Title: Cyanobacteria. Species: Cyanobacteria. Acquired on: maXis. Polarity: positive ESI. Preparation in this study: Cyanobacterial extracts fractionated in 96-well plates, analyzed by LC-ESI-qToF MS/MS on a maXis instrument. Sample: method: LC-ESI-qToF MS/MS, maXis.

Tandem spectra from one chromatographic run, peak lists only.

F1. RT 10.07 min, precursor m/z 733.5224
(147.078 28%) / (165.005 34%) / (226.950 100%) / (257.102 23%) / (260.884 23%) / (265.959 34%) / (266.969 27%) / (280.304 27%) / (307.185 30%) / (310.915 28%) / (323.906 24%) / (341.183 23%) / (351.024 34%) / (354.373 25%) / (362.929 25%) / (362.982 26%) / (379.217 25%) / (380.004 23%) / (430.910 19%) / (443.937 23%) / (470.725 28%) / (495.300 24%) / (498.921 25%) / (544.464 19%) / (697.094 26%) / (702.852 30%) / (727.630 23%) / (729.480 61%) / (730.327 23%) / (730.456 25%) / (731.415 17%) / (731.492 22%) / (731.542 19%) / (731.683 27%)

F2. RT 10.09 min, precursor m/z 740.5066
(158.963 4%) / (159.100 4%) / (174.085 5%) / (199.022 4%) / (226.949 7%) / (262.926 4%) / (270.990 3%) / (310.032 3%) / (311.273 4%) / (311.301 4%) / (311.939 5%) / (320.858 4%) / (326.062 4%) / (352.274 3%) / (362.925 4%) / (366.897 4%) / (430.909 3%) / (431.917 4%) / (436.163 4%) / (498.939 4%) / (511.392 3%) / (525.500 4%) / (546.486 4%) / (564.496 100%) / (565.494 25%) / (566.505 12%) / (569.177 4%) / (573.177 4%) / (604.037 3%) / (604.771 4%) / (606.509 5%) / (607.497 3%) / (629.025 3%) / (694.519 4%) / (695.524 4%) / (702.883 3%)

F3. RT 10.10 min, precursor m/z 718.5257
(95.088 4%) / (109.102 3%) / (123.116 3%) / (125.134 4%) / (156.172 4%) / (158.964 5%) / (226.953 8%) / (235.249 3%) / (238.920 4%) / (240.271 5%) / (241.284 3%) / (252.268 27%) / (253.276 6%) / (254.246 5%) / (268.963 3%) / (270.281 27%) / (271.293 3%) / (272.260 12%) / (288.285 4%) / (289.302 3%) / (313.285 3%) / (332.229 3%) / (385.232 3%) / (488.485 4%) / (506.492 11%) / (507.495 8%) / (524.504 54%) / (525.508 37%) / (526.509 8%) / (528.865 3%) / (542.514 100%) / (543.518 15%) / (544.518 7%) / (700.536 6%) / (701.532 5%) / (715.429 5%)

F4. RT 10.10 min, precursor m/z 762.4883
(160.984 78%) / (198.974 37%) / (216.920 40%) / (220.051 41%) / (226.949 50%) / (264.801 38%) / (265.099 36%) / (265.962 39%) / (270.967 37%) / (287.112 38%) / (316.227 34%) / (320.252 35%) / (332.252 52%) / (343.249 37%) / (343.961 43%) / (369.219 46%) / (416.286 35%) / (446.290 38%) / (456.274 38%) / (469.918 39%) / (489.440 35%) / (498.499 43%) / (525.744 36%) / (545.335 38%) / (552.371 45%) / (590.105 47%) / (628.486 69%) / (655.641 35%) / (692.949 36%) / (697.431 41%) / (703.479 37%) / (729.881 44%) / (744.495 86%) / (745.504 100%) / (759.461 70%) / (760.811 63%)

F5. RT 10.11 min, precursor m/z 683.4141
(194.111 61%) / (265.161 70%) / (280.868 78%) / (283.254 71%) / (284.287 68%) / (285.294 63%) / (311.293 64%) / (319.185 75%) / (323.734 61%) / (367.775 59%) / (444.868 64%) / (476.312 78%) / (481.263 73%) / (514.348 73%) / (515.997 68%) / (522.809 63%) / (531.257 75%) / (545.298 68%) / (595.255 64%) / (613.349 64%) / (614.382 56%) / (635.335 85%) / (650.458 73%) / (668.524 58%) / (680.550 46%) / (681.386 41%) / (681.443 100%) / (681.526 47%) / (681.563 78%)

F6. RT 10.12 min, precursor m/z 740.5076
(120.988 2%) / (200.954 2%) / (226.951 3%) / (228.970 3%) / (265.959 2%) / (266.186 2%) / (309.104 2%) / (310.263 2%) / (320.263 3%) / (368.168 2%) / (423.370 2%) / (428.249 2%) / (528.500 2%) / (546.481 3%) / (554.872 2%) / (564.497 100%) / (565.498 46%) / (566.502 13%) / (567.506 3%) / (571.297 2%) / (575.390 3%) / (606.506 6%) / (607.507 2%) / (694.527 3%) / (697.920 2%) / (704.603 2%) / (707.014 2%) / (717.818 2%) / (737.493 3%) / (738.610 4%)

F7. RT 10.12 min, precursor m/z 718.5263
(226.262 2%) / (252.269 31%) / (253.274 6%) / (254.247 4%) / (270.279 32%) / (271.283 7%) / (272.258 15%) / (288.290 4%) / (506.492 13%) / (507.500 4%) / (508.504 2%) / (524.503 66%) / (525.506 23%) / (526.512 6%) / (542.513 100%) / (543.516 33%) / (544.519 7%) / (700.534 6%)

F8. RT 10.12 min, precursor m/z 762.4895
(120.988 22%) / (144.984 41%) / (158.975 26%) / (159.015 21%) / (160.981 57%) / (162.997 23%) / (193.023 33%) / (200.953 22%) / (314.262 25%) / (321.311 22%) / (332.255 23%) / (342.232 23%) / (362.940 23%) / (393.179 26%) / (400.283 23%) / (464.306 22%) / (490.288 23%) / (509.293 21%) / (515.234 23%) / (517.097 26%) / (556.862 22%) / (564.539 22%) / (587.508 23%) / (593.883 27%) / (606.514 55%) / (610.748 26%) / (657.901 24%) / (678.535 23%) / (694.481 23%) / (717.440 23%) / (725.919 31%) / (744.497 100%) / (745.502 31%) / (747.499 34%) / (758.876 22%) / (759.479 24%)

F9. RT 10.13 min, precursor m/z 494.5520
(99.110 40%) / (123.043 36%) / (139.043 56%) / (158.962 49%) / (226.118 36%) / (226.952 100%) / (242.283 45%) / (244.303 36%) / (270.316 50%) / (288.921 42%) / (351.207 39%) / (357.919 42%) / (362.927 76%) / (426.813 42%) / (427.277 30%) / (429.213 42%) / (429.291 34%) / (437.232 35%) / (453.787 42%) / (454.779 34%) / (463.273 39%) / (479.327 44%) / (491.311 39%) / (492.205 42%) / (492.552 35%)

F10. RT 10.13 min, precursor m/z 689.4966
(128.954 24%) / (197.973 22%) / (204.088 31%) / (226.954 22%) / (271.074 29%) / (277.231 24%) / (283.278 31%) / (290.132 23%) / (302.821 23%) / (309.265 22%) / (319.171 32%) / (327.884 31%) / (327.938 36%) / (335.320 26%) / (348.910 27%) / (391.169 26%) / (394.226 37%) / (429.333 26%) / (430.905 24%) / (435.366 25%) / (508.812 23%) / (525.311 23%) / (561.342 28%) / (561.375 26%) / (566.901 23%) / (605.202 23%) / (617.356 26%) / (671.508 22%) / (685.422 23%) / (685.682 22%) / (686.427 51%) / (686.643 46%) / (686.944 27%) / (687.377 100%) / (687.516 44%) / (687.943 23%)

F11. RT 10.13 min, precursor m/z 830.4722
(104.992 8%) / (133.986 7%) / (158.960 6%) / (203.103 7%) / (221.006 7%) / (226.952 5%) / (265.962 6%) / (286.951 6%) / (325.118 6%) / (332.171 6%) / (378.257 6%) / (399.320 6%) / (407.309 5%) / (413.267 6%) / (414.279 5%) / (425.141 6%) / (430.901 6%) / (442.299 7%) / (494.560 8%) / (495.549 6%) / (522.590 6%) / (568.480 6%) / (587.339 6%) / (614.827 6%) / (646.531 6%) / (679.463 6%) / (681.374 6%) / (698.446 6%) / (713.432 7%) / (761.894 7%) / (762.509 100%) / (763.513 47%) / (764.509 18%) / (804.537 6%) / (827.699 6%) / (828.123 5%)

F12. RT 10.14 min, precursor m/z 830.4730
(144.931 8%) / (226.949 15%) / (239.019 8%) / (284.290 8%) / (291.908 11%) / (309.170 11%) / (310.972 8%) / (341.209 10%) / (345.224 8%) / (348.334 10%) / (350.804 9%) / (357.151 8%) / (362.917 8%) / (402.979 8%) / (413.231 8%) / (429.299 8%) / (430.909 8%) / (433.333 8%) / (441.309 11%) / (494.566 9%) / (503.327 9%) / (521.441 8%) / (524.586 8%) / (542.500 8%) / (558.854 8%) / (560.851 9%) / (566.895 10%) / (586.461 8%) / (644.438 8%) / (744.491 9%) / (762.509 100%) / (762.597 11%) / (763.507 35%) / (764.508 13%) / (765.507 10%) / (826.657 8%)

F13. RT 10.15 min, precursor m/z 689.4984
(155.069 48%) / (173.099 51%) / (197.968 49%) / (226.948 50%) / (265.972 61%) / (269.253 52%) / (271.010 48%) / (271.086 61%) / (297.287 62%) / (299.188 52%) / (309.277 49%) / (344.216 50%) / (366.902 45%) / (418.401 66%) / (420.884 45%) / (486.912 54%) / (488.873 50%) / (496.045 50%) / (507.847 55%) / (510.735 45%) / (525.288 59%) / (535.270 48%) / (557.876 49%) / (590.328 46%) / (615.058 49%) / (617.514 54%) / (621.422 67%) / (672.870 46%) / (685.551 55%) / (685.643 50%) / (685.932 48%) / (686.460 98%) / (686.583 63%) / (687.459 78%) / (687.480 68%) / (687.502 100%)

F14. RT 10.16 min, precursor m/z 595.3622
(150.140 70%) / (166.928 70%) / (171.063 71%) / (188.070 66%) / (243.119 64%) / (266.963 49%) / (278.226 56%) / (313.289 55%) / (320.855 62%) / (362.921 40%) / (371.167 56%) / (389.408 53%) / (411.222 53%) / (430.909 53%) / (480.958 52%) / (525.299 67%) / (526.297 84%) / (526.991 53%) / (542.287 48%) / (547.280 64%) / (563.361 51%) / (587.405 52%) / (593.325 62%) / (593.374 100%)

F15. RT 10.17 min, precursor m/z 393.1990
(93.071 49%) / (149.021 100%) / (158.967 52%) / (177.112 55%) / (204.085 45%) / (306.896 43%) / (325.064 45%) / (328.262 56%) / (330.696 44%) / (331.153 60%) / (347.042 49%) / (350.387 50%) / (359.253 44%) / (388.462 44%) / (391.155 45%) / (391.228 64%) / (391.273 97%)

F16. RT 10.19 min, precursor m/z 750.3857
(693.346 4%) / (709.380 100%) / (710.382 45%) / (711.379 47%) / (712.382 20%) / (713.383 2%)

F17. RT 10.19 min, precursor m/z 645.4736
(108.077 67%) / (257.096 64%) / (260.229 59%) / (291.123 79%) / (308.887 61%) / (319.089 64%) / (341.334 66%) / (343.186 57%) / (360.193 69%) / (367.230 87%) / (371.165 64%) / (375.167 93%) / (375.198 59%) / (375.935 70%) / (406.932 61%) / (442.889 72%) / (506.785 64%) / (507.141 57%) / (520.201 57%) / (578.009 61%) / (597.312 59%) / (607.285 66%) / (628.605 77%) / (642.510 57%) / (642.550 67%) / (642.588 59%) / (643.379 70%) / (643.446 62%) / (643.480 95%) / (643.544 100%) / (643.701 59%)

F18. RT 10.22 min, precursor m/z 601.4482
(137.058 33%) / (158.963 43%) / (184.888 38%) / (201.165 46%) / (219.011 36%) / (226.951 100%) / (265.927 38%) / (265.959 39%) / (272.149 34%) / (275.135 35%) / (326.822 51%) / (362.926 46%) / (400.813 40%) / (462.379 40%) / (470.917 55%) / (477.278 41%) / (480.553 40%) / (498.905 39%) / (514.250 39%) / (532.902 42%) / (556.398 37%) / (558.539 43%) / (563.868 46%) / (590.348 42%) / (598.406 92%) / (598.911 54%) / (599.279 38%) / (599.344 57%) / (599.386 36%) / (599.424 35%) / (599.486 42%) / (599.525 31%)

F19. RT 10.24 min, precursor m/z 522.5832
(130.996 49%) / (135.115 48%) / (173.147 44%) / (184.888 46%) / (210.117 68%) / (218.914 60%) / (240.267 65%) / (248.769 51%) / (268.301 44%) / (270.320 100%) / (337.138 44%) / (351.167 72%) / (354.363 50%) / (355.240 44%) / (357.197 61%) / (365.973 46%) / (383.100 50%) / (439.158 49%) / (439.191 54%) / (455.294 61%) / (456.871 56%) / (482.313 60%) / (489.319 52%) / (492.555 66%) / (507.862 65%) / (513.367 55%) / (518.309 54%) / (518.357 50%) / (518.556 49%) / (519.150 45%) / (519.562 98%) / (520.325 44%) / (520.511 51%) / (520.567 46%) / (520.587 85%)

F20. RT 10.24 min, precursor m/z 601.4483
(158.963 34%) / (200.133 27%) / (202.990 39%) / (214.992 26%) / (221.140 56%) / (226.952 100%) / (265.971 53%) / (313.279 28%) / (317.191 32%) / (329.241 44%) / (330.922 27%) / (333.941 30%) / (362.924 43%) / (368.876 27%) / (369.281 36%) / (385.312 39%) / (402.936 27%) / (413.216 38%) / (514.242 30%) / (523.276 36%) / (558.551 21%) / (559.552 30%) / (563.448 36%) / (566.878 30%) / (598.407 27%) / (598.483 32%) / (598.900 44%) / (599.330 60%) / (599.415 23%) / (599.485 40%) / (599.582 32%)

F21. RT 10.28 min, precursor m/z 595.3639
(111.079 57%) / (142.942 52%) / (151.071 42%) / (158.962 42%) / (163.145 53%) / (166.122 58%) / (177.113 71%) / (189.081 45%) / (226.953 100%) / (227.197 47%) / (252.884 98%) / (265.972 42%) / (293.945 55%) / (320.866 45%) / (346.791 52%) / (362.918 34%) / (376.873 51%) / (413.267 45%) / (425.182 49%) / (456.831 57%) / (457.834 57%) / (459.217 42%) / (485.372 43%) / (509.279 57%) / (525.295 83%) / (526.277 87%) / (533.366 51%) / (537.284 29%) / (538.614 63%) / (553.451 78%) / (558.577 52%) / (561.460 57%) / (592.899 55%) / (593.285 41%) / (593.606 54%)

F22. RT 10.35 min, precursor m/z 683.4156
(139.039 34%) / (158.963 37%) / (173.157 36%) / (200.953 33%) / (226.954 100%) / (254.194 38%) / (281.062 38%) / (310.085 38%) / (342.892 30%) / (349.952 31%) / (356.239 29%) / (372.171 30%) / (394.954 28%) / (405.128 28%) / (413.001 29%) / (447.918 38%) / (452.364 32%) / (465.336 29%) / (475.224 34%) / (494.573 40%) / (502.882 38%) / (507.306 32%) / (514.418 28%) / (558.414 34%) / (585.263 32%) / (613.260 34%) / (613.335 51%) / (614.354 30%) / (615.425 31%) / (651.461 38%) / (666.624 42%) / (679.481 28%) / (679.672 30%) / (680.430 38%) / (681.355 32%) / (681.475 30%)

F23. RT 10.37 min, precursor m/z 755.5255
(247.170 4%) / (253.075 3%) / (273.144 3%) / (286.244 3%) / (324.284 4%) / (366.296 3%) / (391.910 3%) / (430.926 3%) / (474.929 3%) / (495.355 3%) / (506.235 4%) / (524.874 3%) / (538.517 5%) / (578.512 20%) / (579.197 4%) / (579.516 11%) / (580.520 5%) / (620.529 5%) / (651.389 3%) / (654.349 3%) / (655.315 5%) / (694.225 3%) / (694.344 10%) / (695.348 10%) / (696.357 5%) / (709.380 7%) / (710.284 3%) / (710.382 56%) / (711.042 3%) / (711.382 100%) / (712.384 65%) / (713.382 24%) / (714.392 4%) / (752.536 3%) / (753.404 9%) / (753.521 7%)

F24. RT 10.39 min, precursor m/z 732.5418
(123.111 7%) / (226.954 19%) / (229.142 7%) / (231.098 7%) / (244.954 6%) / (248.257 6%) / (255.254 8%) / (265.907 6%) / (266.289 13%) / (268.301 6%) / (270.984 8%) / (272.257 9%) / (284.296 27%) / (362.929 17%) / (363.934 6%) / (406.787 6%) / (430.916 19%) / (498.944 6%) / (524.860 7%) / (527.805 11%) / (538.524 60%) / (539.520 40%) / (540.539 6%) / (550.937 6%) / (554.807 6%) / (556.528 100%) / (557.530 76%) / (558.535 14%) / (566.891 6%) / (577.383 6%) / (594.984 7%) / (698.483 7%) / (714.542 16%) / (715.551 8%) / (729.465 14%) / (730.011 7%)

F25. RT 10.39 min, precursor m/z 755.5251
(124.079 4%) / (158.962 4%) / (265.965 7%) / (350.928 3%) / (366.204 3%) / (413.126 4%) / (414.312 3%) / (447.903 3%) / (495.584 3%) / (499.909 4%) / (509.971 3%) / (578.513 29%) / (579.510 18%) / (580.507 4%) / (620.520 3%) / (632.425 4%) / (654.312 3%) / (655.325 4%) / (656.322 4%) / (683.448 3%) / (694.380 4%) / (695.766 4%) / (696.363 6%) / (697.373 3%) / (709.391 7%) / (710.381 38%) / (711.378 100%) / (711.650 3%) / (712.207 3%) / (712.383 46%) / (713.390 10%) / (714.341 3%) / (714.395 4%) / (744.786 4%) / (751.412 3%) / (752.505 4%)

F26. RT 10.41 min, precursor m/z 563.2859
(90.980 10%) / (102.072 10%) / (158.962 14%) / (164.119 11%) / (175.013 12%) / (226.951 100%) / (276.128 10%) / (281.161 10%) / (283.104 11%) / (294.939 28%) / (307.961 11%) / (333.118 10%) / (358.154 11%) / (362.923 54%) / (363.923 23%) / (430.919 50%) / (433.200 12%) / (433.228 13%) / (433.329 10%) / (435.253 26%) / (461.230 14%) / (462.238 13%) / (462.279 10%) / (494.118 11%) / (506.223 11%) / (534.256 20%) / (535.269 33%) / (535.305 24%) / (536.268 12%) / (536.307 19%) / (560.455 17%) / (560.487 17%) / (560.568 12%) / (561.270 14%) / (561.300 43%) / (561.401 45%)

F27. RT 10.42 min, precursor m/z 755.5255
(216.924 4%) / (226.953 7%) / (301.019 3%) / (317.055 3%) / (325.053 3%) / (345.028 3%) / (362.929 3%) / (487.167 3%) / (573.244 3%) / (573.973 4%) / (578.510 28%) / (579.513 16%) / (589.399 3%) / (618.033 3%) / (620.527 3%) / (621.531 5%) / (631.424 4%) / (653.909 3%) / (656.304 3%) / (670.863 4%) / (694.342 7%) / (695.355 15%) / (696.352 4%) / (708.755 3%) / (709.280 3%) / (710.382 40%) / (711.380 100%) / (712.380 61%) / (713.385 30%) / (714.170 4%) / (714.374 9%) / (714.819 4%) / (718.564 4%) / (752.423 3%) / (753.459 3%) / (753.512 3%)

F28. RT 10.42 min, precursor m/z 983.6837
(158.965 31%) / (182.963 30%) / (203.128 26%) / (221.044 25%) / (226.954 47%) / (227.947 27%) / (265.951 32%) / (294.969 26%) / (325.053 26%) / (335.215 73%) / (356.955 25%) / (407.136 27%) / (418.026 26%) / (437.906 26%) / (494.565 100%) / (495.566 69%) / (497.580 28%) / (498.890 41%) / (513.762 28%) / (521.236 26%) / (554.084 26%) / (566.294 26%) / (569.234 30%) / (579.287 27%) / (671.489 62%) / (673.505 30%) / (685.463 74%) / (754.730 28%) / (776.524 53%) / (810.871 26%) / (844.508 27%) / (853.827 27%) / (868.662 28%) / (883.855 26%) / (980.578 27%) / (981.606 27%)

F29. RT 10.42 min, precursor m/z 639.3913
(158.965 23%) / (161.130 23%) / (197.014 27%) / (197.970 31%) / (214.148 30%) / (216.930 28%) / (226.951 23%) / (245.112 28%) / (255.234 30%) / (264.840 23%) / (270.908 32%) / (283.263 100%) / (287.220 26%) / (298.979 24%) / (306.140 38%) / (364.933 30%) / (377.197 23%) / (385.107 31%) / (430.901 30%) / (436.953 28%) / (438.831 23%) / (442.872 23%) / (499.330 25%) / (499.900 24%) / (502.555 25%) / (507.139 25%) / (553.302 25%) / (554.289 25%) / (558.389 25%) / (569.310 50%) / (571.330 26%) / (589.356 25%) / (607.387 41%) / (617.395 27%) / (634.443 30%) / (636.369 23%)

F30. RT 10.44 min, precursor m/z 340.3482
(50.016 59%) / (160.128 61%) / (204.057 71%) / (225.885 63%) / (250.189 100%) / (268.258 68%) / (270.326 68%) / (270.977 76%) / (271.125 76%) / (298.108 64%) / (313.183 80%) / (326.177 93%) / (338.135 68%) / (338.267 64%) / (338.344 71%)

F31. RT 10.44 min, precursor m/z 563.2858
(90.974 38%) / (103.037 35%) / (158.965 65%) / (184.906 33%) / (226.948 94%) / (242.177 32%) / (294.938 35%) / (298.194 34%) / (359.879 33%) / (362.931 72%) / (404.927 32%) / (420.222 32%) / (427.280 37%) / (430.917 61%) / (433.271 34%) / (435.258 52%) / (436.251 51%) / (442.010 34%) / (447.215 100%) / (462.241 47%) / (463.247 31%) / (507.282 49%) / (515.197 31%) / (516.223 38%) / (519.393 35%) / (532.263 32%) / (532.875 31%) / (534.264 53%) / (535.268 75%) / (535.311 33%) / (536.283 70%) / (536.297 54%) / (560.379 37%) / (560.479 52%) / (561.309 57%) / (561.393 83%)

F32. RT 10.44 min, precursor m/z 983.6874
(156.107 28%) / (165.016 21%) / (189.133 24%) / (226.953 37%) / (238.911 24%) / (242.921 25%) / (265.960 36%) / (294.935 22%) / (306.889 23%) / (341.062 23%) / (347.250 26%) / (430.919 22%) / (431.915 22%) / (455.305 21%) / (494.575 100%) / (495.562 31%) / (498.934 21%) / (511.198 25%) / (539.431 27%) / (566.886 23%) / (648.840 23%) / (671.490 51%) / (672.492 44%) / (678.789 25%) / (685.471 46%) / (692.850 23%) / (770.913 21%) / (776.536 43%) / (777.520 39%) / (778.524 24%) / (780.485 45%) / (782.828 22%) / (811.875 21%) / (913.849 23%) / (979.787 30%) / (981.927 26%)

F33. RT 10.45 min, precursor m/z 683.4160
(95.084 18%) / (135.003 18%) / (158.964 22%) / (230.935 17%) / (238.256 29%) / (242.933 20%) / (256.274 19%) / (265.167 18%) / (282.281 18%) / (283.278 21%) / (303.146 17%) / (320.873 19%) / (340.361 20%) / (359.215 23%) / (362.951 23%) / (393.207 20%) / (397.230 27%) / (414.931 18%) / (415.195 18%) / (459.208 23%) / (466.314 18%) / (494.492 30%) / (494.570 25%) / (498.899 22%) / (512.502 100%) / (531.391 22%) / (549.457 18%) / (613.337 64%) / (649.358 23%) / (649.459 20%) / (649.865 23%) / (664.466 19%) / (679.512 21%) / (681.378 38%) / (681.555 29%) / (681.727 18%)

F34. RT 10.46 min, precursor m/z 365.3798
(129.056 21%) / (129.984 23%) / (158.966 33%) / (165.011 19%) / (191.147 24%) / (194.874 20%) / (197.976 19%) / (203.960 20%) / (226.950 97%) / (227.957 16%) / (228.137 24%) / (236.013 23%) / (252.878 20%) / (263.107 16%) / (268.299 100%) / (269.299 31%) / (270.944 21%) / (285.063 22%) / (295.313 20%) / (301.174 19%) / (324.333 16%) / (363.107 18%) / (363.158 50%) / (363.199 19%) / (363.300 21%) / (363.344 31%)

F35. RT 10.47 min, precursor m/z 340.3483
(209.134 100%) / (221.157 84%) / (266.124 73%) / (270.977 69%) / (274.936 73%) / (299.226 84%) / (323.159 69%) / (325.168 84%) / (338.183 75%) / (338.341 80%)

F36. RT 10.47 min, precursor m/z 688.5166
(226.250 8%) / (226.951 9%) / (230.932 8%) / (238.255 14%) / (239.257 15%) / (243.110 8%) / (244.172 12%) / (256.261 60%) / (257.269 8%) / (265.968 8%) / (270.322 8%) / (271.075 9%) / (282.163 11%) / (294.866 9%) / (302.211 9%) / (320.245 8%) / (352.876 8%) / (362.925 9%) / (415.816 10%) / (430.909 8%) / (474.481 8%) / (476.485 13%) / (485.367 9%) / (494.492 64%) / (495.507 9%) / (512.505 100%) / (513.504 40%) / (514.508 8%) / (667.435 10%) / (669.524 8%) / (671.530 10%) / (684.629 10%) / (685.291 12%) / (685.443 11%) / (685.729 11%) / (686.951 12%)

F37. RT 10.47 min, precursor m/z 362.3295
(90.976 16%) / (149.023 16%) / (158.966 100%) / (159.965 15%) / (226.190 16%) / (226.953 61%) / (227.959 15%) / (268.297 33%) / (311.379 16%) / (317.211 18%) / (349.174 20%) / (360.095 16%) / (360.134 14%) / (360.238 19%)

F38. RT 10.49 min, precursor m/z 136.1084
(93.067 20%) / (106.065 58%) / (107.068 15%) / (113.859 13%) / (118.070 13%) / (120.082 32%) / (121.090 100%) / (122.087 21%)

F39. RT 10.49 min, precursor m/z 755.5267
(226.956 4%) / (253.078 4%) / (335.219 3%) / (348.907 3%) / (362.927 3%) / (372.132 3%) / (405.120 3%) / (415.314 3%) / (474.890 3%) / (565.263 4%) / (569.368 4%) / (578.511 13%) / (615.376 3%) / (618.747 3%) / (631.443 3%) / (634.685 4%) / (654.316 4%) / (656.327 3%) / (688.955 3%) / (694.351 7%) / (695.356 8%) / (696.353 4%) / (697.212 3%) / (709.381 3%) / (709.411 3%) / (710.387 37%) / (711.383 100%) / (711.477 4%) / (712.261 3%) / (712.384 55%) / (713.395 21%) / (714.387 8%) / (717.937 3%) / (752.404 4%) / (753.498 3%) / (753.548 3%)

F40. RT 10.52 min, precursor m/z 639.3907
(120.001 62%) / (158.967 60%) / (166.133 64%) / (226.948 53%) / (227.957 66%) / (230.935 55%) / (231.098 53%) / (283.265 100%) / (284.266 53%) / (294.938 63%) / (300.071 52%) / (305.163 68%) / (311.291 68%) / (349.133 52%) / (361.191 67%) / (385.241 56%) / (434.288 56%) / (440.147 68%) / (447.915 55%) / (468.182 52%) / (505.460 66%) / (554.222 64%) / (558.258 77%) / (569.306 58%) / (571.310 41%) / (574.461 58%) / (591.369 49%) / (598.378 66%) / (604.905 58%) / (618.376 68%) / (623.534 48%) / (631.445 59%) / (637.229 59%) / (637.288 53%) / (637.357 53%) / (637.485 51%)
